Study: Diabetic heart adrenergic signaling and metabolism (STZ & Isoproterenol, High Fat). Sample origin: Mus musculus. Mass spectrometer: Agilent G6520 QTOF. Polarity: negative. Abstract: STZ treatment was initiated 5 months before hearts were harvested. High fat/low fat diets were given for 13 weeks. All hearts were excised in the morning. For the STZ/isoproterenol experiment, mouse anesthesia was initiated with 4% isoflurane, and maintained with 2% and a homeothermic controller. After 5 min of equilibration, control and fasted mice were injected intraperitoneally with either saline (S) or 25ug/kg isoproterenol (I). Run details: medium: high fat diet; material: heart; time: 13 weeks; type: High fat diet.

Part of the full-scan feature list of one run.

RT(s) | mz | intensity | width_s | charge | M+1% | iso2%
2064 | 817.594 | 1.1e3 | 13 | - | - | -
2065 | 819.561 | 1.1e3 | 7 | - | - | -
2067 | 701.470 | 1.0e3 | 69 | - | - | -
2069 | 208.059 | 8.6e2 | 66 | - | - | -
2070 | 866.556 | 9.0e2 | 14 | - | - | -
2071 | 465.108 | 1.2e3 | 27 | - | - | -
2072 | 874.525 | 1.1e3 | 10 | - | - | -
2074 | 794.535 | 1.5e3 | 27 | - | - | -
2074 | 818.601 | 9.5e2 | 12 | - | - | -
2074 | 684.561 | 8.4e2 | 45 | - | - | -
2076 | 247.033 | 1.1e3 | 21 | - | - | -
2076 | 329.236 | 9.1e2 | 18 | - | - | -
2076 | 271.087 | 8.6e2 | 25 | - | - | -
2081 | 866.545 | 9.1e2 | 26 | - | - | -
2083 | 817.589 | 1.1e3 | 9 | 1 | 79 | -
2092 | 249.021 | 8.6e2 | 18 | - | - | -
